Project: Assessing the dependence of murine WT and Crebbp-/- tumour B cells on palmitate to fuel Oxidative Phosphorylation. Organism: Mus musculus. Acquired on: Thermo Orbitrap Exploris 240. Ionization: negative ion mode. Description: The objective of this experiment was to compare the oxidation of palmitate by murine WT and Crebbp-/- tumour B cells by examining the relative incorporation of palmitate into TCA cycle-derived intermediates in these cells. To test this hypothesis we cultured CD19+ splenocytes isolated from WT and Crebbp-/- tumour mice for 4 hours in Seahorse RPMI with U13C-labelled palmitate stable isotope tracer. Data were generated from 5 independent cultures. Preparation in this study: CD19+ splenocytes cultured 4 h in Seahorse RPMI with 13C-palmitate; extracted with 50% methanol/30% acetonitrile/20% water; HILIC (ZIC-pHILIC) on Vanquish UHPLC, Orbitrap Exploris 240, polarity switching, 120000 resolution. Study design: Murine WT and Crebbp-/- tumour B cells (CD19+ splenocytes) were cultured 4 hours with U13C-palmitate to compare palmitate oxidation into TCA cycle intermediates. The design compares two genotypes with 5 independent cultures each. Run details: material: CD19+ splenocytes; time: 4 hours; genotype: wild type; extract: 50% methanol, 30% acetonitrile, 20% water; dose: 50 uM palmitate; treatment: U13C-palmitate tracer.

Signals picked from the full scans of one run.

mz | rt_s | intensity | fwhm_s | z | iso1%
106.041 | 5 | 9.3e4 | 8 | - | -
79.957 | 15 | 7.3e4 | 15 | - | -
149.108 | 17 | 5.8e5 | 16 | - | -
106.041 | 19 | 2.0e5 | 5 | - | -
83.025 | 19 | 7.6e4 | 6 | - | -
165.058 | 24 | 9.8e4 | 11 | - | -
76.988 | 24 | 5.3e4 | 4 | - | -
106.041 | 26 | 1.3e5 | 4 | - | -
200.119 | 29 | 5.2e5 | 13 | - | -
165.058 | 30 | 9.8e4 | 6 | - | -
165.058 | 36 | 1.1e5 | 7 | - | -
116.929 | 37 | 2.0e5 | 18 | - | -
194.906 | 37 | 1.6e5 | 28 | - | -
195.906 | 37 | 3.6e4 | 12 | - | -
149.108 | 41 | 5.6e5 | 14 | - | -
73.030 | 42 | 4.6e5 | 19 | - | -
106.041 | 45 | 2.4e5 | 5 | - | -
79.957 | 54 | 7.8e4 | 24 | - | -
165.058 | 55 | 9.7e4 | 13 | - | -
80.965 | 58 | 7.3e5 | 14 | - | -
79.957 | 59 | 8.3e4 | 5 | - | -
115.007 | 62 | 3.7e4 | 60 | - | -
79.957 | 64 | 7.9e4 | 17 | - | -
166.061 | 64 | 4.1e4 | 13 | - | -
106.041 | 65 | 1.1e5 | 4 | - | -
166.059 | 68 | 4.7e4 | 8 | - | -
165.058 | 70 | 1.2e5 | 9 | - | -
843.518 | 70 | 1.1e5 | 13 | - | -
869.533 | 70 | 5.3e4 | 6 | - | -
867.518 | 70 | 5.0e4 | 6 | - | -
771.519 | 71 | 7.0e5 | 16 | - | -
200.119 | 71 | 6.1e5 | 38 | - | -
795.519 | 71 | 4.2e5 | 15 | 1 | 49
793.503 | 71 | 3.5e5 | 15 | 1 | 64
817.503 | 71 | 3.4e5 | 10 | 1 | 43
819.519 | 71 | 3.2e5 | 12 | 1 | 63
821.535 | 71 | 3.2e5 | 9 | 1 | 35
763.572 | 71 | 2.0e5 | 8 | 1 | 31
745.503 | 71 | 2.0e5 | 13 | - | -
823.551 | 71 | 1.8e5 | 17 | - | -
841.503 | 71 | 1.1e5 | 12 | - | -
799.550 | 71 | 8.7e4 | 11 | - | -
856.510 | 71 | 7.2e4 | 6 | - | -
852.592 | 71 | 6.8e4 | 5 | - | -
785.556 | 71 | 5.4e4 | 7 | - | -
791.487 | 71 | 4.9e4 | 6 | - | -
769.503 | 72 | 4.6e5 | 11 | 1 | 43
465.304 | 72 | 3.4e5 | 11 | 1 | 33
832.513 | 72 | 2.2e5 | 9 | - | -
92.726 | 72 | 1.6e5 | 7 | - | -
845.534 | 72 | 1.6e5 | 10 | 1 | 53
872.569 | 72 | 9.6e4 | 8 | - | -
90.059 | 72 | 8.8e4 | 6 | - | -
92.838 | 72 | 7.0e4 | 6 | - | -
87.393 | 72 | 6.6e4 | 6 | - | -
781.632 | 72 | 5.3e4 | 6 | - | -
761.556 | 72 | 4.5e4 | 6 | - | -
779.626 | 72 | 4.4e4 | 6 | - | -
95.281 | 72 | 4.1e4 | 4 | - | -
893.555 | 72 | 4.0e4 | 4 | - | -
773.534 | 73 | 6.2e5 | 17 | 1 | 54
806.498 | 73 | 6.0e5 | 9 | 1 | 55
838.561 | 73 | 3.9e5 | 8 | 1 | 54
782.498 | 73 | 3.9e5 | 11 | 1 | 43
758.498 | 73 | 3.5e5 | 11 | 1 | 42
808.514 | 73 | 3.2e5 | 10 | 1 | 52
861.550 | 73 | 2.8e5 | 13 | 1 | 63
869.553 | 73 | 2.7e5 | 7 | 1 | 59
760.514 | 73 | 2.6e5 | 12 | 1 | 54
833.518 | 73 | 2.6e5 | 10 | - | -
784.514 | 73 | 2.4e5 | 12 | 1 | 44
98.395 | 73 | 2.1e5 | 7 | - | -
404.761 | 73 | 1.9e5 | 8 | 2 | 44
822.552 | 73 | 1.4e5 | 7 | - | -
474.286 | 73 | 1.4e5 | 17 | - | -
392.761 | 73 | 1.2e5 | 9 | 2 | 57
881.519 | 73 | 1.1e5 | 7 | 1 | 61
98.507 | 73 | 9.3e4 | 7 | - | -
851.588 | 73 | 7.2e4 | 8 | - | -
98.171 | 73 | 5.5e4 | 7 | - | -
849.572 | 73 | 5.4e4 | 5 | 1 | 75
826.583 | 73 | 5.3e4 | 4 | - | -
90.171 | 73 | 4.5e4 | 6 | - | -
317.140 | 73 | 4.4e4 | 7 | - | -
743.487 | 73 | 3.8e4 | 4 | - | -
767.487 | 73 | 3.8e4 | 6 | - | -
416.761 | 74 | 2.7e5 | 7 | 2 | 45
655.422 | 75 | 6.8e5 | 15 | - | -
421.226 | 75 | 1.7e5 | 14 | - | -
732.482 | 75 | 1.2e5 | 13 | - | -
800.989 | 75 | 9.1e4 | 6 | - | -
461.160 | 75 | 8.3e4 | 9 | - | -
723.517 | 75 | 6.7e5 | 20 | - | -
149.108 | 75 | 6.2e5 | 41 | - | -
73.030 | 75 | 5.1e5 | 31 | - | -
790.541 | 75 | 5.0e5 | 18 | - | -
772.528 | 75 | 4.9e5 | 18 | - | -
473.283 | 75 | 4.4e5 | 14 | - | -
587.385 | 75 | 3.9e5 | 8 | 2 | 75
788.523 | 75 | 3.9e5 | 16 | - | -
754.562 | 75 | 3.1e5 | 9 | - | -
780.577 | 75 | 1.7e5 | 21 | - | -
666.060 | 75 | 1.7e5 | 15 | - | -
77.477 | 75 | 1.4e5 | 14 | - | -
786.509 | 75 | 1.3e5 | 13 | - | -
82.946 | 75 | 9.3e4 | 12 | - | -
739.512 | 76 | 5.3e5 | 15 | - | -
250.145 | 76 | 5.1e5 | 11 | - | -
279.233 | 76 | 2.6e5 | 7 | - | -
293.180 | 76 | 1.3e5 | 7 | - | -
736.492 | 76 | 1.1e5 | 5 | - | -
74.736 | 76 | 7.1e4 | 5 | - | -
80.280 | 76 | 5.4e4 | 5 | - | -
339.200 | 77 | 6.0e5 | 16 | 1 | 21
362.237 | 77 | 3.7e5 | 10 | - | -
681.296 | 77 | 3.3e5 | 13 | 1 | 38
656.425 | 77 | 3.2e5 | 15 | - | -
378.291 | 77 | 2.9e5 | 10 | - | -
768.546 | 77 | 2.3e5 | 14 | - | -
653.302 | 77 | 1.9e5 | 11 | 1 | 33
852.576 | 77 | 1.6e5 | 15 | - | -
303.233 | 77 | 1.2e5 | 14 | - | -
309.174 | 77 | 1.1e5 | 5 | - | -
342.228 | 77 | 1.1e5 | 7 | - | -
93.618 | 77 | 9.5e4 | 17 | - | -
309.280 | 77 | 9.4e4 | 5 | - | -
71.067 | 77 | 7.7e4 | 4 | - | -
297.153 | 78 | 6.1e5 | 12 | 1 | 23
280.953 | 78 | 2.8e5 | 7 | - | -
326.234 | 78 | 2.2e5 | 12 | - | -
239.129 | 78 | 1.9e5 | 11 | - | -
824.647 | 78 | 1.8e5 | 20 | - | -
379.216 | 78 | 1.2e5 | 6 | - | -
277.145 | 78 | 1.1e5 | 9 | - | -
90.951 | 78 | 1.1e5 | 17 | - | -
890.556 | 78 | 8.5e4 | 9 | - | -
858.609 | 79 | 6.4e5 | 18 | - | -
866.556 | 79 | 5.9e5 | 18 | - | -
778.561 | 79 | 4.3e5 | 16 | - | -
714.508 | 79 | 3.6e5 | 15 | 1 | 46
313.079 | 79 | 3.4e5 | 16 | - | -
834.609 | 79 | 3.1e5 | 19 | - | -
271.228 | 79 | 2.6e5 | 13 | - | -
872.596 | 79 | 1.8e5 | 20 | - | -
373.045 | 79 | 1.7e5 | 15 | - | -
307.166 | 79 | 1.3e5 | 11 | - | -
269.280 | 79 | 1.0e5 | 9 | - | -
298.047 | 79 | 9.7e4 | 10 | - | -
299.942 | 79 | 8.8e4 | 10 | - | -
507.273 | 79 | 6.8e4 | 9 | - | -
255.219 | 80 | 5.6e5 | 15 | - | -
195.070 | 80 | 2.8e5 | 6 | - | -
213.186 | 80 | 2.7e5 | 9 | - | -
741.528 | 80 | 2.6e5 | 12 | - | -
269.212 | 80 | 2.3e5 | 11 | - | -
775.549 | 80 | 1.9e5 | 16 | 1 | 73
237.080 | 80 | 1.9e5 | 11 | - | -
269.140 | 80 | 1.6e5 | 13 | - | -
298.247 | 80 | 1.5e5 | 15 | - | -
671.268 | 80 | 1.3e5 | 5 | - | -
221.085 | 80 | 1.2e5 | 8 | - | -
225.186 | 80 | 1.2e5 | 24 | - | -
253.075 | 80 | 1.1e5 | 12 | - | -
243.196 | 80 | 9.6e4 | 9 | - | -
854.592 | 81 | 5.9e5 | 19 | 1 | 65
750.545 | 81 | 3.9e5 | 22 | - | -
741.606 | 81 | 3.3e5 | 14 | - | -
742.540 | 81 | 2.8e5 | 19 | 1 | 61
447.134 | 81 | 2.2e5 | 11 | - | -
807.595 | 81 | 1.9e5 | 17 | - | -
829.579 | 81 | 1.7e5 | 17 | - | -
894.586 | 81 | 1.7e5 | 8 | - | -
312.099 | 81 | 1.6e5 | 12 | - | -
401.088 | 81 | 1.6e5 | 9 | - | -
244.138 | 81 | 1.6e5 | 5 | - | -
112.986 | 81 | 1.5e5 | 8 | - | -
671.143 | 81 | 1.2e5 | 11 | - | -
884.625 | 81 | 1.2e5 | 12 | - | -
342.135 | 81 | 1.2e5 | 14 | - | -
421.309 | 81 | 1.0e5 | 7 | - | -
641.572 | 81 | 1.0e5 | 8 | - | -
251.148 | 81 | 8.6e4 | 8 | - | -
85.172 | 81 | 7.9e4 | 10 | - | -
403.306 | 82 | 4.8e5 | 14 | 1 | 32
348.284 | 82 | 3.5e5 | 9 | - | -
299.259 | 82 | 3.0e5 | 13 | - | -
315.254 | 82 | 2.7e5 | 9 | - | -
431.338 | 82 | 2.7e5 | 8 | - | -
293.176 | 82 | 2.5e5 | 10 | - | -
613.541 | 82 | 2.3e5 | 11 | - | -
375.275 | 82 | 2.3e5 | 13 | - | -
840.540 | 82 | 2.2e5 | 15 | 1 | 52
712.578 | 82 | 2.2e5 | 10 | - | -
239.096 | 82 | 2.0e5 | 10 | - | -
779.564 | 82 | 1.9e5 | 8 | - | -
395.244 | 82 | 1.8e5 | 14 | - | -
588.388 | 82 | 1.4e5 | 12 | - | -
71.067 | 82 | 1.4e5 | 6 | - | -
715.581 | 82 | 1.2e5 | 11 | - | -
853.579 | 82 | 1.1e5 | 18 | - | -
